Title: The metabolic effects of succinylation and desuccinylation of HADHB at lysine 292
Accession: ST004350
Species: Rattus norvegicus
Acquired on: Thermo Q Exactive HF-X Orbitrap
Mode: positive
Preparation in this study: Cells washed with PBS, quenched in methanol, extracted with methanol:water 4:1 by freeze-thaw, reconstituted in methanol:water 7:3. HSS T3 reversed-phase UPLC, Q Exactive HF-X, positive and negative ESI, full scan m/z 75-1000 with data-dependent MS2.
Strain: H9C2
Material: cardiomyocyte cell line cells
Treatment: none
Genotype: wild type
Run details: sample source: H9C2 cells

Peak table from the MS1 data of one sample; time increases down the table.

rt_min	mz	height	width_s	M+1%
4.90	793.5429	2.6e6	16	-
4.90	200.1646	1.9e6	9	-
4.90	222.0553	1.6e6	82	-
4.90	227.1644	1.5e6	7	-
4.90	118.0472	1.4e6	103	-
4.92	232.1369	7.4e6	6	13
4.92	257.2223	2.8e6	4	-
4.92	171.1378	1.6e6	7	-
4.92	238.1772	1.6e6	4	-
4.92	191.1429	1.5e6	7	-
4.92	232.1010	1.3e6	7	-
4.92	516.1843	1.3e6	4	-
4.92	170.1540	1.1e6	4	-
4.92	177.0913	1.1e6	4	-
4.92	83.0660	1.0e6	10	-
4.92	197.1534	1.0e6	40	-
4.92	714.6392	1.0e6	10	-
4.92	684.1978	1.0e6	13	-
4.93	216.1956	1.1e7	4	14
4.93	396.1474	6.0e6	9	18
4.93	198.1857	2.5e6	4	-
4.93	357.1843	1.2e6	6	-
4.93	300.1804	1.0e6	3	-
4.93	163.1484	9.4e5	4	-
4.94	558.2492	1.0e7	4	28
4.94	526.2227	3.0e6	5	-
4.94	542.2340	1.5e6	7	-
4.94	181.1588	1.1e6	4	-
4.94	339.1735	1.0e6	7	-
4.95	340.1578	8.8e6	4	20
4.95	310.1791	2.0e6	3	-
4.95	610.1806	1.4e6	5	-
4.95	621.1902	1.4e6	16	-
4.95	372.1849	1.2e6	4	-
4.95	215.1264	9.0e5	39	-
4.97	80.0500	9.6e6	169	-
4.97	237.1843	1.9e6	7	-
4.97	180.1021	1.7e6	3	-
4.97	384.2966	1.4e6	7	-
4.97	612.1814	1.0e6	30	-
4.97	367.2692	1.0e6	6	-
4.97	222.1848	9.0e5	4	-
4.98	332.1885	2.7e6	6	-
4.98	618.3083	2.0e6	10	-
4.98	293.1961	1.8e6	5	-
4.98	315.1776	1.4e6	6	-
4.98	178.0990	1.4e6	4	-
4.98	179.1068	1.1e6	34	-
4.98	211.1695	9.8e5	27	-
4.99	361.1782	1.9e6	7	-
4.99	257.2580	1.4e6	10	-
4.99	546.1927	1.2e6	4	-
4.99	197.1174	9.2e5	17	-
4.99	389.2512	9.0e5	5	-
5.00	159.1169	3.0e6	5	-
5.00	252.1052	2.4e6	4	-
5.00	202.2162	1.7e6	8	-
5.00	135.1171	1.5e6	47	-
5.00	833.7897	1.5e6	6	-
5.00	221.1153	1.4e6	5	-
5.00	786.7127	1.1e6	5	-
5.00	480.1814	9.5e5	4	-
5.02	560.2453	4.7e6	8	35
5.02	181.1221	4.5e6	9	-
5.02	153.1276	3.0e6	7	-
5.02	199.1326	1.7e6	7	-
5.02	241.1782	1.7e6	4	-
5.02	428.3216	1.5e6	5	-
5.02	611.1826	1.2e6	87	-
5.02	834.1272	1.0e6	8	-
5.02	620.3185	9.3e5	6	-
5.03	290.2683	3.4e6	8	-
5.04	588.2572	3.0e6	4	-
5.04	618.2505	1.1e6	4	-
5.04	236.9567	1.1e6	90	-
5.04	258.1705	9.1e5	5	-
5.05	241.1043	1.1e7	13	11
5.05	101.0601	9.7e6	16	7
5.05	262.2369	3.7e6	9	22
5.05	881.4334	1.4e6	5	-
5.05	240.1225	1.2e6	4	-
5.05	354.2494	1.0e6	6	-
5.05	257.0784	9.1e5	10	-
5.07	163.0751	1.0e7	4	10
5.07	181.0280	8.4e6	259	-
5.07	229.1440	2.3e6	4	-
5.07	359.2368	2.0e6	6	-
5.07	621.3169	1.6e6	11	-
5.07	365.1196	1.2e6	4	-
5.07	838.4627	1.1e6	7	-
5.07	901.2165	1.1e6	8	-
5.07	917.6588	1.0e6	7	-
5.07	476.2411	9.1e5	8	-
5.08	167.9933	7.5e6	4	-
5.08	183.9885	3.7e6	5	-
5.08	318.1736	3.3e6	5	-
5.08	472.3491	1.7e6	5	-
5.08	141.1273	1.4e6	5	-
5.09	236.1490	3.1e6	14	-
5.09	94.5463	1.4e6	28	-
